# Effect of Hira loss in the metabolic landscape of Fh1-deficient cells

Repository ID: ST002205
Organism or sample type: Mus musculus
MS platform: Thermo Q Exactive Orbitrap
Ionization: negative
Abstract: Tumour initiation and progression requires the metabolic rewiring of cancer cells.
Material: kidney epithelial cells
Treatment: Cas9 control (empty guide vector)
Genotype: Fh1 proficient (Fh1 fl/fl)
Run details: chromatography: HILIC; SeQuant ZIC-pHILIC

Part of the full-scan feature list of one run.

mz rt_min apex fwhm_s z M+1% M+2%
101.061 0.43 2.2e6 20 - - -
101.061 0.59 2.2e6 24 - - -
101.061 1.04 2.3e6 14 - - -
172.958 1.12 1.7e6 57 - - -
94.981 1.14 2.2e6 34 - - -
170.997 1.17 1.6e6 49 - - -
139.007 1.19 1.3e6 34 1 4 -
773.535 1.23 2.2e6 10 1 50 22
745.505 1.23 1.5e6 9 - - -
819.520 1.23 1.4e6 7 1 48 -
771.520 1.23 1.2e6 8 1 72 -
885.552 1.25 2.2e6 8 1 54 -
747.520 1.25 2.0e6 12 - - -
465.306 1.25 1.2e6 7 1 30 -
473.284 1.27 2.2e7 7 1 31 6
748.529 1.27 1.7e6 14 1 41 -
535.285 1.27 1.6e6 8 1 37 -
746.514 1.27 1.6e6 14 - - -
655.424 1.29 3.1e6 9 1 43 11
339.201 1.29 1.5e6 9 1 19 -
311.170 1.31 3.4e6 8 1 19 5
325.185 1.31 2.8e6 9 1 19 6
298.944 1.33 1.7e7 7 1 5 5
265.149 1.33 7.3e6 8 1 13 4
283.265 1.33 6.2e6 10 1 20 2
255.234 1.35 8.7e6 9 1 14 1
818.557 1.35 4.5e6 17 1 47 -
792.542 1.35 4.4e6 17 1 48 15
281.249 1.35 3.0e6 10 1 19 3
847.592 1.35 1.8e6 20 - - -
790.525 1.35 1.4e6 16 1 48 -
722.515 1.35 1.3e6 17 1 41 -
269.132 1.37 1.4e6 7 1 18 -
293.177 1.39 6.0e6 8 1 18 -
277.182 1.39 4.5e6 7 1 19 -
388.157 1.41 8.8e6 14 1 24 3
820.572 1.41 4.3e6 20 1 47 -
846.588 1.41 3.8e6 18 - - -
269.140 1.41 1.8e6 7 1 17 -
395.245 1.43 4.1e7 10 1 25 3
